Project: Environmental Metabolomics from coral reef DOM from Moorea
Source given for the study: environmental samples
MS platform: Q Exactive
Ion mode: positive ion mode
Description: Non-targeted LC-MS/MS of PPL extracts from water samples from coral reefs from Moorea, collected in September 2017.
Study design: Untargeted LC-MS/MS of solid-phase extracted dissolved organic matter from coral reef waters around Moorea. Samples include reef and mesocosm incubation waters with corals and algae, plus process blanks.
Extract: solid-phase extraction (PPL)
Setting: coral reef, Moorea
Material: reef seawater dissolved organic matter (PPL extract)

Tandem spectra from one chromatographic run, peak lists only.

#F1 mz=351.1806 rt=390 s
107.0855 [349], 109.0649 [299], 119.0858 [392], 133.1015 [338], 145.1012 [408], 157.1013 [443], 159.1170 [372], 171.1167 [380], 173.0968 [304], 173.1330 [328], 185.1326 [396], 187.1116 [304], 189.0910 [298], 199.1118 [347], 203.1070 [310], 213.1275 [363], 217.1224 [347], 227.1072 [402], 227.1425 [310], 231.1017 [315], 231.1376 [320], 245.1175 [407], 245.1544 [372], 259.1324 [358], 259.1690 [310], 269.1535 [413], 273.1126 [353], 273.1485 [466], 287.1284 [405], 287.1642 [735], 305.1381 [328], 305.1745 [451], 315.1583 [601], 333.1324 [490], 333.1700 [1000], 351.1796 [892]

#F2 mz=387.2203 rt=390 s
81.0700 [100], 83.0492 [40], 93.0698 [43], 95.0492 [54], 95.0855 [68], 97.0648 [62], 99.0806 [95], 100.1121 [123], 105.0701 [50], 107.0856 [52], 109.0648 [43], 119.0856 [44], 121.1009 [48], 123.0806 [54], 133.1008 [47], 135.0804 [45], 137.0962 [48], 139.1120 [54], 145.1008 [39], 147.0803 [42], 149.0963 [39], 157.1011 [40], 171.1170 [43], 175.1120 [46], 183.1170 [41], 189.0910 [40], 191.1068 [40], 203.1078 [45], 306.1416 [40], 341.1742 [69], 352.1469 [63], 352.1847 [64], 369.1699 [68], 369.2142 [47], 370.1577 [42], 387.2226 [1000]

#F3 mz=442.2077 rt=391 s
91.0543 [36], 119.0856 [34], 388.2041 [176], 424.1808 [1000]

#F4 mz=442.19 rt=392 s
91.0557 [33], 119.0873 [42], 301.1444 [37], 329.1397 [43], 347.1501 [44], 361.1653 [48], 365.1607 [31], 375.1441 [41], 379.1762 [35], 388.2043 [150], 389.1548 [44], 389.2039 [32], 393.1543 [51], 407.1674 [80], 424.1808 [1000], 425.1819 [41], 442.1912 [133]

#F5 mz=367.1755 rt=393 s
95.0857 [404], 105.0699 [383], 107.0856 [469], 109.0650 [449], 119.0856 [510], 121.1012 [400], 123.0804 [417], 133.1012 [414], 135.0804 [363], 145.1012 [476], 157.1012 [452], 159.1169 [451], 161.0965 [390], 171.1169 [374], 173.0963 [542], 175.1119 [416], 187.1119 [379], 215.1073 [442], 229.1224 [634], 243.1380 [564], 257.1173 [363], 257.1535 [495], 261.1492 [459], 271.1327 [559], 285.1488 [521], 289.1436 [575], 303.1592 [683], 307.1546 [402], 317.1388 [407], 321.1701 [435], 331.1540 [586], 332.1571 [500], 335.1509 [370], 349.1651 [836], 350.1669 [537], 367.1753 [1000]

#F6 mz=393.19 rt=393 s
107.0855 [372], 109.0649 [311], 119.0858 [303], 121.0650 [282], 121.1015 [272], 123.0805 [295], 135.0803 [360], 145.1012 [317], 157.1014 [317], 171.1173 [357], 173.0964 [303], 175.1119 [279], 183.1165 [303], 199.1120 [354], 213.1275 [270], 225.1291 [277], 227.1069 [282], 229.1222 [275], 241.1227 [301], 255.1387 [342], 269.1180 [345], 269.1524 [366], 283.1370 [290], 283.1661 [293], 287.1282 [319], 301.1440 [359], 311.1641 [391], 315.1589 [411], 329.1747 [479], 347.1460 [298], 347.1866 [313], 357.1699 [541], 361.1249 [272], 375.1426 [481], 375.1812 [651], 393.1918 [1000]

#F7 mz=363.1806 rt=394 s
81.0701 [203], 107.0858 [205], 109.0649 [191], 119.0858 [201], 147.0810 [176], 157.1016 [252], 159.1170 [180], 161.0963 [201], 171.1170 [285], 173.0965 [239], 183.1166 [212], 185.1323 [194], 187.1115 [188], 197.1327 [230], 199.1116 [194], 211.1126 [250], 211.1483 [187], 225.1284 [189], 229.1229 [225], 239.1434 [216], 243.1381 [188], 257.1176 [203], 257.1534 [272], 271.1331 [225], 271.1689 [223], 281.1536 [225], 285.1129 [187], 285.1488 [301], 299.1646 [421], 303.1595 [226], 317.1754 [423], 327.1596 [360], 345.1330 [216], 345.1710 [689], 346.2052 [222], 363.1810 [1000]

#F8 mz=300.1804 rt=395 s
107.0857 [72], 111.0806 [40], 113.0598 [73], 123.0806 [45], 125.0962 [57], 129.0547 [37], 153.0913 [42], 155.1068 [51], 163.1118 [38], 165.0913 [36], 177.1278 [34], 181.0861 [191], 181.1223 [90], 205.1225 [66], 207.1018 [87], 219.1385 [36], 223.1333 [343], 225.1124 [239], 247.1330 [67], 265.1435 [373], 283.1540 [1000]

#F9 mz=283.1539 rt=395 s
95.0856 [47], 107.0856 [104], 109.0649 [46], 111.0441 [45], 111.0806 [103], 113.0598 [90], 119.0858 [60], 121.1012 [58], 123.0807 [56], 125.0963 [1000], 133.1015 [52], 135.1170 [43], 139.0755 [130], 145.1011 [50], 149.0963 [55], 153.0912 [57], 159.1171 [63], 161.0964 [43], 163.0757 [42], 163.1120 [77], 165.0912 [51], 171.1019 [50], 177.1275 [55], 181.0862 [187], 181.1221 [65], 187.1117 [42], 191.1060 [46], 205.1226 [84], 207.1017 [57], 219.1384 [60], 223.1329 [176], 225.1121 [82], 247.1328 [58], 265.1438 [161], 265.1809 [42], 283.1520 [105]

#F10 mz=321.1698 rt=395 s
105.0700 [205], 107.0855 [206], 109.0649 [168], 119.0855 [217], 121.1014 [179], 131.0856 [167], 133.1016 [206], 143.0856 [161], 145.1013 [336], 151.0755 [162], 157.1012 [210], 159.0808 [183], 159.1168 [193], 161.0962 [190], 171.1168 [193], 173.0962 [283], 175.1119 [224], 183.1165 [160], 187.1121 [238], 197.1323 [196], 201.0911 [193], 201.1277 [234], 203.1071 [165], 215.1076 [223], 215.1436 [242], 229.1223 [192], 233.1535 [161], 243.1377 [336], 257.1169 [166], 257.1538 [453], 261.1486 [265], 275.1644 [303], 285.1487 [270], 303.1237 [167], 303.1593 [592], 321.1697 [1000]

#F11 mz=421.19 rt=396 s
93.0700 [212], 95.0493 [172], 105.0698 [162], 107.0857 [166], 109.0650 [173], 119.0855 [168], 121.1012 [167], 123.0805 [138], 133.1013 [177], 135.0806 [142], 145.1012 [169], 147.0804 [174], 157.1011 [176], 159.1173 [157], 173.0959 [189], 177.0915 [137], 187.1118 [175], 197.0966 [146], 211.1126 [158], 241.1227 [181], 251.1444 [148], 269.1553 [151], 283.1334 [144], 283.1693 [142], 297.1494 [136], 311.1638 [181], 315.1587 [146], 325.1444 [164], 339.1595 [225], 343.1551 [212], 357.1698 [270], 361.1664 [152], 385.1605 [226], 389.1596 [178], 403.1717 [292], 421.1847 [1000]

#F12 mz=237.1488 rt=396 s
81.0701 [18], 83.0493 [17], 85.0286 [15], 93.0700 [32], 95.0492 [17], 99.0441 [28], 105.0700 [21], 107.0856 [32], 109.0649 [41], 117.0700 [16], 119.0857 [28], 121.0649 [49], 121.1013 [24], 131.0856 [36], 133.1012 [29], 135.0805 [48], 135.1169 [20], 137.0598 [48], 139.0754 [32], 144.0933 [16], 149.0964 [23], 149.1329 [17], 151.0755 [24], 153.0910 [19], 159.1170 [234], 161.0961 [27], 163.0755 [85], 173.1326 [29], 177.0912 [27], 177.1274 [82], 181.0860 [135], 191.1066 [15], 191.1431 [21], 201.1274 [23], 219.1382 [101], 237.1487 [1000]

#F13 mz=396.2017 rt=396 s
93.0698 [142], 107.0857 [130], 133.1011 [128], 159.1173 [154], 173.0967 [122], 211.1122 [123], 215.1067 [126], 227.1436 [127], 229.1223 [139], 241.1221 [133], 255.1386 [201], 257.1539 [122], 269.1543 [196], 271.1700 [127], 273.1484 [180], 283.1330 [267], 287.1277 [153], 287.1642 [208], 297.1481 [272], 299.1635 [130], 301.1435 [313], 315.1220 [150], 315.1588 [565], 319.1543 [261], 325.1433 [142], 329.1387 [190], 333.1326 [190], 333.1700 [561], 343.1541 [501], 343.1916 [210], 347.1497 [339], 361.1269 [262], 361.1651 [1000], 361.2025 [173], 379.1369 [228], 379.1757 [832]

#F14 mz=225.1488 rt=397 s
95.0856 [38], 105.0700 [39], 107.0856 [46], 109.0650 [30], 109.1013 [99], 119.0856 [45], 121.1013 [1000], 123.0805 [43], 123.1170 [32], 149.0962 [86], 161.1326 [128], 165.0913 [47], 179.1431 [91], 207.1382 [371], 225.1485 [187]

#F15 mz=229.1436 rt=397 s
81.0701 [68], 83.0857 [38], 91.0543 [44], 93.0700 [41], 95.0857 [69], 103.0390 [48], 109.1013 [1000], 111.0805 [47], 119.0856 [131], 137.0962 [93], 155.1068 [103], 165.0912 [34], 173.1174 [314], 229.1437 [461]

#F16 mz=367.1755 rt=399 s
93.0698 [342], 107.0854 [414], 109.0650 [371], 119.0856 [476], 121.1012 [368], 123.0803 [372], 133.1013 [329], 145.1013 [423], 157.1014 [412], 159.0806 [343], 159.1171 [374], 161.0962 [463], 171.1166 [373], 173.0961 [427], 175.1114 [351], 183.1175 [330], 187.1120 [475], 201.1278 [450], 203.1070 [362], 215.1072 [416], 229.1227 [512], 243.1387 [506], 247.1340 [333], 257.1532 [472], 271.1338 [567], 285.1496 [554], 289.1441 [616], 303.1601 [667], 307.1542 [357], 321.1706 [411], 331.1552 [688], 331.1912 [339], 332.1576 [438], 349.1661 [1000], 350.1667 [617], 367.1760 [708]

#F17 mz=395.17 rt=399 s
105.0699 [357], 107.0858 [428], 109.0650 [395], 119.0857 [374], 121.1013 [363], 135.0808 [371], 145.1017 [366], 151.0757 [353], 157.1013 [321], 159.1172 [427], 171.1174 [355], 173.0961 [383], 185.1329 [328], 187.1121 [359], 199.1120 [320], 211.1124 [336], 213.1270 [320], 215.1076 [412], 225.1280 [344], 239.1083 [322], 257.1547 [353], 271.1327 [518], 285.1487 [498], 303.1597 [332], 313.1433 [378], 317.1385 [601], 331.1540 [684], 331.1911 [337], 345.0520 [375], 349.1649 [430], 359.1489 [376], 359.1860 [405], 363.1413 [448], 377.1557 [817], 377.2008 [439], 395.1656 [1000]

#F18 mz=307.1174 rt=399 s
217.0499 [1000], 289.1071 [389], 307.1174 [168]

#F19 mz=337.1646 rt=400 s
107.0856 [307], 119.0856 [288], 121.1015 [254], 123.0805 [257], 133.1012 [330], 135.0805 [269], 145.1012 [268], 147.0809 [247], 157.1012 [329], 159.1175 [340], 161.0964 [282], 171.1171 [405], 173.0965 [327], 175.1119 [288], 185.1324 [286], 187.1120 [319], 189.0912 [249], 199.1119 [261], 203.1066 [336], 213.1273 [337], 217.1221 [344], 227.1433 [297], 231.1378 [463], 241.1231 [309], 245.1179 [290], 245.1539 [316], 255.1391 [250], 259.1331 [435], 273.1487 [663], 277.1440 [284], 291.1595 [425], 301.1437 [475], 301.1797 [296], 319.1543 [787], 319.1905 [321], 337.1642 [1000]

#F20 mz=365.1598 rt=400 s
107.0858 [347], 123.0806 [326], 145.1014 [246], 149.0597 [247], 157.1015 [382], 159.1172 [262], 171.1171 [257], 173.0960 [255], 185.0963 [288], 185.1324 [264], 187.1120 [267], 193.0862 [312], 199.1121 [309], 203.1067 [296], 213.1274 [288], 217.1224 [246], 227.1074 [270], 231.1379 [270], 241.1224 [316], 245.1170 [249], 255.1388 [299], 259.1328 [316], 269.1540 [272], 273.1485 [327], 283.1693 [356], 287.1283 [322], 287.1643 [320], 301.1435 [395], 301.1793 [437], 305.1387 [447], 319.1539 [341], 329.1376 [286], 329.1748 [632], 347.1488 [523], 347.1862 [584], 365.1585 [1000]

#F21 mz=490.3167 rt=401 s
81.0702 [115], 83.0492 [98], 95.0857 [146], 105.0699 [154], 107.0857 [132], 108.0809 [127], 109.0653 [93], 119.0857 [205], 121.1017 [95], 131.0858 [97], 133.1015 [138], 143.0854 [111], 145.1015 [190], 147.1172 [124], 157.1015 [221], 159.1174 [144], 161.0965 [423], 173.0961 [175], 175.1117 [199], 183.1176 [94], 187.1123 [94], 199.1125 [112], 203.1072 [167], 235.1317 [109], 239.1071 [348], 251.1445 [181], 269.1537 [266], 279.1379 [107], 287.1657 [148], 297.1483 [328], 315.1590 [297], 329.1750 [101], 333.1705 [194], 458.2908 [423], 472.3070 [332], 490.3186 [1000]

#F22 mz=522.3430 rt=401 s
81.0703 [44], 83.0493 [20], 91.0547 [21], 93.0702 [51], 95.0495 [35], 95.0856 [21], 97.0651 [36], 105.0703 [20], 107.0859 [45], 109.0652 [52], 109.1016 [19], 110.0966 [552], 119.0860 [48], 121.1016 [38], 123.0810 [36], 131.0857 [20], 133.0653 [17], 133.1017 [36], 137.0599 [17], 157.1015 [20], 159.0810 [18], 163.0760 [20], 173.0968 [19], 191.1077 [19], 430.3334 [18], 441.1919 [39], 448.3429 [86], 451.2164 [18], 459.1998 [18], 469.2321 [32], 486.3243 [125], 487.1918 [60], 504.2210 [18], 504.3328 [445], 505.2093 [54], 522.3441 [1000]

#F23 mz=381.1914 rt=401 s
105.0698 [510], 119.0857 [457], 121.1013 [503], 131.0856 [464], 133.1016 [449], 145.1012 [569], 157.1013 [546], 159.1167 [462], 171.1170 [563], 173.0962 [528], 175.1118 [571], 187.1119 [586], 199.1115 [441], 201.0913 [427], 203.1069 [473], 215.1072 [597], 229.1230 [548], 243.1379 [549], 257.1163 [431], 257.1537 [612], 275.1282 [451], 285.1489 [624], 289.1436 [468], 299.1642 [623], 303.1228 [522], 303.1594 [716], 317.1384 [543], 317.1752 [984], 327.1592 [454], 335.1870 [472], 345.1701 [770], 346.1731 [523], 363.1438 [489], 363.1820 [1000], 364.1833 [524], 381.1896 [991]

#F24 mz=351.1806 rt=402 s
95.0857 [283], 107.0857 [421], 109.0650 [313], 119.0856 [378], 121.1012 [313], 133.1014 [330], 135.0806 [336], 145.1015 [344], 157.1010 [392], 159.1171 [455], 161.0962 [340], 171.1170 [385], 173.0961 [304], 173.1325 [288], 185.1326 [377], 187.1118 [342], 199.1117 [322], 201.1275 [288], 213.1279 [354], 217.1221 [409], 227.1430 [306], 231.1377 [316], 241.1228 [374], 245.1172 [348], 245.1544 [314], 255.1383 [332], 259.1334 [319], 269.1536 [330], 273.1489 [403], 287.1643 [638], 305.1385 [304], 305.1747 [314], 315.1586 [602], 333.1327 [380], 333.1699 [913], 351.1806 [1000]

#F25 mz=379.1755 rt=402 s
81.0701 [274], 105.0700 [311], 107.0854 [333], 109.0651 [299], 119.0859 [283], 121.1013 [300], 123.0803 [275], 133.1012 [324], 135.0807 [297], 145.1010 [293], 157.1012 [392], 161.0962 [289], 171.1169 [341], 173.0962 [293], 175.1109 [302], 199.1118 [292], 213.1275 [260], 227.1080 [260], 227.1431 [284], 241.1228 [323], 255.1378 [468], 259.1326 [264], 269.1537 [365], 273.1487 [309], 283.1333 [288], 287.1645 [319], 297.1488 [372], 301.1436 [448], 315.1597 [505], 319.1545 [332], 333.1696 [420], 343.1539 [448], 361.1649 [772], 361.2033 [270], 362.1670 [260], 379.1754 [1000]

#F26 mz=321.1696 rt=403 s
93.0700 [203], 95.0856 [181], 107.0856 [248], 109.0650 [218], 119.0856 [297], 123.0806 [179], 133.1013 [213], 135.0806 [191], 145.1013 [339], 157.1015 [205], 159.0807 [186], 159.1171 [279], 171.1170 [291], 173.0966 [263], 173.1327 [228], 175.1119 [207], 183.1170 [212], 187.1119 [216], 197.1326 [204], 201.0912 [221], 201.1275 [290], 215.1084 [225], 215.1446 [244], 217.1230 [182], 229.1211 [210], 229.1581 [184], 243.1383 [326], 257.1538 [382], 261.1487 [289], 275.1288 [180], 275.1642 [385], 285.1487 [335], 303.1236 [201], 303.1588 [660], 303.1951 [178], 321.1696 [1000]

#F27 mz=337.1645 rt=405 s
81.0701 [262], 95.0856 [288], 109.0649 [285], 119.0855 [305], 121.1012 [285], 123.0805 [258], 133.1013 [283], 145.1014 [347], 149.0963 [264], 157.1014 [358], 159.1169 [370], 171.1168 [352], 173.0962 [281], 173.1328 [301], 185.1327 [368], 199.1121 [266], 201.1276 [309], 203.1435 [261], 213.1277 [307], 217.1224 [333], 227.1433 [327], 229.1228 [341], 231.1382 [373], 245.1538 [327], 247.1327 [257], 259.1330 [364], 259.1696 [301], 273.1488 [496], 277.1439 [291], 287.1645 [615], 291.1593 [386], 301.1437 [411], 301.1799 [299], 319.1543 [735], 319.1912 [330], 337.1641 [1000]

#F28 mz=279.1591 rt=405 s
93.0700 [152], 105.0700 [166], 107.0856 [156], 109.0648 [199], 119.0856 [214], 121.1012 [130], 123.0806 [129], 131.0857 [193], 133.1013 [172], 135.0804 [161], 145.1012 [244], 149.0236 [208], 149.0961 [169], 157.1009 [141], 159.0807 [209], 159.1172 [216], 161.0962 [171], 173.0964 [251], 173.1328 [185], 175.1120 [155], 187.1116 [177], 191.1066 [178], 201.0910 [206], 201.1272 [196], 205.0858 [136], 215.1070 [122], 215.1434 [143], 219.1023 [218], 219.1379 [327], 233.1167 [225], 233.1536 [194], 243.1376 [154], 247.0950 [129], 261.1122 [178], 261.1487 [432], 279.1586 [1000]

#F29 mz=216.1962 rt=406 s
79.0544 [52], 81.0701 [296], 83.0858 [534], 85.0650 [61], 85.1013 [55], 93.0701 [171], 95.0857 [240], 97.0651 [193], 97.1013 [396], 99.0804 [50], 100.0758 [58], 100.1123 [75], 101.0598 [62], 107.0857 [296], 109.1013 [101], 111.0806 [182], 114.0915 [61], 121.1014 [303], 123.1167 [85], 125.0961 [198], 128.1072 [53], 135.1169 [93], 139.0754 [120], 139.1122 [68], 142.1232 [89], 163.1483 [1000], 181.1589 [500], 184.1333 [47], 198.1854 [269], 199.0973 [64], 199.1699 [52], 216.1958 [83]

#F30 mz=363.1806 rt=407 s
95.0857 [166], 107.0859 [182], 119.0856 [189], 121.1014 [202], 133.1011 [209], 135.0807 [213], 145.1011 [185], 157.1013 [251], 161.0965 [184], 171.1168 [220], 173.0965 [200], 183.1169 [211], 185.1324 [157], 187.1120 [169], 197.0960 [169], 211.1122 [181], 211.1485 [178], 215.1070 [166], 225.1273 [179], 229.1223 [247], 239.1439 [195], 243.1378 [238], 257.1531 [261], 267.1380 [173], 271.1334 [205], 271.1683 [185], 281.1541 [231], 285.1486 [302], 299.1642 [440], 303.1598 [192], 317.1385 [167], 317.1748 [319], 327.1593 [367], 345.1318 [157], 345.1702 [755], 363.1808 [1000]

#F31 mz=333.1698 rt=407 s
81.0701 [196], 93.0700 [159], 105.0701 [140], 107.0855 [171], 109.0649 [146], 119.0856 [214], 121.1013 [155], 133.1012 [164], 135.0808 [154], 143.0858 [159], 145.1014 [223], 149.0963 [143], 157.1013 [218], 159.1174 [175], 169.1015 [141], 171.1166 [216], 185.0956 [155], 185.1327 [156], 199.1121 [157], 209.1330 [145], 213.1277 [219], 227.1074 [156], 227.1435 [229], 241.1221 [192], 241.1583 [154], 249.1336 [142], 251.1444 [143], 255.1383 [232], 269.1537 [314], 273.1492 [222], 287.1642 [355], 297.1481 [233], 315.1211 [164], 315.1587 [482], 315.1951 [237], 333.1697 [1000]

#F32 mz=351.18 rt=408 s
107.0856 [336], 109.0647 [374], 119.0858 [367], 121.1012 [448], 131.0856 [326], 133.1014 [354], 145.1012 [369], 147.0806 [322], 157.1014 [383], 159.1168 [374], 171.1171 [446], 173.0963 [359], 175.1120 [324], 185.1323 [367], 187.1120 [372], 189.0909 [302], 203.1067 [310], 213.1272 [389], 217.1222 [345], 227.1078 [294], 227.1439 [369], 231.1014 [308], 231.1370 [333], 245.1164 [382], 245.1538 [359], 255.1379 [331], 259.1333 [333], 269.1535 [419], 273.1487 [513], 287.1289 [296], 287.1645 [632], 305.1751 [410], 315.1590 [540], 333.1328 [332], 333.1696 [867], 351.1796 [1000]

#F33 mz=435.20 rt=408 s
93.0702 [824], 95.0493 [824], 95.0855 [610], 105.0701 [627], 107.0857 [894], 109.0648 [1000], 109.1013 [686], 119.0858 [827], 123.0807 [845], 133.1016 [835], 135.0803 [848], 143.0857 [600], 145.1017 [764], 147.0805 [732], 149.0962 [730], 157.1015 [808], 159.1171 [641], 161.0965 [618], 173.0960 [755], 175.1120 [657], 183.1172 [658], 189.0904 [741], 199.1119 [611], 225.1278 [606], 229.1232 [618], 269.1534 [593], 297.1485 [685], 311.1642 [648], 325.1800 [615], 339.1598 [842], 353.1749 [768], 357.1698 [749], 371.1872 [969], 389.1966 [805], 399.1786 [935], 417.1917 [885]

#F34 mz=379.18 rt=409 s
93.0699 [243], 95.0856 [212], 107.0857 [230], 119.0857 [210], 131.0858 [209], 133.1014 [221], 145.1015 [252], 157.1012 [250], 159.1172 [245], 161.0963 [231], 171.1166 [283], 173.0962 [207], 183.1174 [252], 185.1328 [226], 187.1120 [230], 199.1121 [279], 213.1277 [264], 227.1074 [206], 241.1228 [311], 255.1385 [286], 269.1540 [269], 273.1487 [308], 283.1334 [288], 287.1281 [247], 287.1591 [234], 297.1486 [261], 301.1436 [392], 315.1594 [485], 319.1536 [570], 329.1385 [207], 333.1697 [349], 343.1541 [325], 347.1520 [225], 361.1652 [672], 361.2021 [270], 379.1753 [1000]

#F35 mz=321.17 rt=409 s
93.0699 [169], 107.0856 [271], 109.0652 [180], 119.0856 [235], 121.1012 [187], 123.0806 [180], 131.0856 [188], 133.1013 [204], 135.0804 [171], 145.1014 [288], 157.1011 [266], 159.0805 [180], 159.1171 [218], 161.0964 [189], 171.1168 [269], 173.0961 [313], 173.1323 [256], 175.1118 [189], 177.0914 [165], 187.1122 [195], 199.1120 [168], 201.0909 [212], 201.1270 [237], 215.1071 [244], 215.1435 [244], 217.1228 [179], 229.1222 [231], 229.1587 [210], 233.1535 [167], 243.1376 [329], 257.1540 [417], 261.1485 [307], 275.1642 [326], 285.1488 [327], 303.1592 [686], 321.1696 [1000]

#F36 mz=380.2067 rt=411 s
85.0651 [64], 119.0856 [79], 157.1020 [68], 187.1119 [75], 189.0919 [66], 213.1275 [67], 215.1435 [90], 217.0865 [76], 217.1223 [78], 225.1271 [64], 239.1431 [104], 243.1379 [69], 253.1579 [82], 257.1536 [152], 267.1376 [99], 271.1689 [117], 281.1541 [131], 285.1483 [172], 299.1637 [299], 301.1428 [101], 301.1794 [74], 303.1589 [160], 309.1480 [91], 317.1380 [99], 317.1748 [273], 319.1526 [99], 327.1215 [100], 327.1592 [382], 327.1963 [94], 345.1328 [110], 345.1700 [929], 345.2057 [73], 362.1617 [78], 363.1424 [189], 363.1804 [1000], 380.2118 [378]

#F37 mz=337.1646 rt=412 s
81.0701 [251], 83.0494 [260], 107.0857 [340], 109.0650 [248], 109.1013 [278], 119.0858 [307], 121.1013 [333], 123.0806 [286], 133.1010 [272], 135.0805 [255], 145.1015 [325], 147.1169 [247], 157.1012 [297], 159.1171 [331], 171.1169 [346], 173.0963 [325], 185.1326 [295], 189.0918 [245], 199.1118 [260], 203.1065 [258], 213.1274 [311], 217.1222 [327], 227.1428 [263], 231.1378 [370], 241.1220 [271], 245.1535 [336], 255.1382 [274], 259.1330 [453], 273.1490 [587], 277.1436 [251], 291.1596 [466], 301.1437 [455], 301.1798 [295], 319.1542 [870], 319.1908 [398], 337.1641 [1000]

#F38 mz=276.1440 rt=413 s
87.0442 [219], 155.0704 [1000], 173.0809 [191], 241.1069 [100], 259.1176 [433], 276.1431 [110]

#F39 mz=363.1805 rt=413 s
95.0492 [168], 95.0856 [193], 105.0699 [166], 107.0856 [217], 119.0856 [231], 123.0807 [167], 145.1012 [210], 157.1015 [218], 159.1170 [176], 169.1014 [171], 171.1171 [243], 173.0964 [181], 185.0963 [179], 187.1122 [196], 197.1329 [177], 199.1118 [206], 211.1119 [178], 211.1480 [166], 225.1281 [216], 229.1219 [195], 239.1431 [191], 243.1383 [212], 253.1582 [176], 257.1161 [174], 257.1538 [267], 267.1384 [172], 271.1378 [181], 271.1686 [279], 281.1534 [244], 285.1488 [373], 299.1641 [464], 303.1590 [217], 317.1751 [389], 327.1589 [394], 345.1701 [756], 363.1801 [1000]

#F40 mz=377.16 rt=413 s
83.0493 [392], 87.0442 [203], 101.0598 [175], 105.0698 [181], 107.0856 [175], 109.0647 [191], 119.0857 [178], 121.1011 [161], 145.1012 [170], 157.1017 [220], 171.1167 [197], 173.0967 [161], 187.1119 [161], 197.1325 [172], 211.1124 [182], 215.1068 [193], 225.1289 [182], 229.1227 [160], 239.1429 [162], 257.1172 [197], 267.1377 [171], 271.1337 [214], 285.1490 [193], 299.1278 [208], 299.1643 [207], 313.1433 [225], 313.1801 [262], 317.1400 [167], 331.1541 [287], 331.1911 [174], 341.1390 [167], 341.1756 [270], 345.1350 [179], 359.1488 [549], 359.1866 [454], 377.1580 [1000]
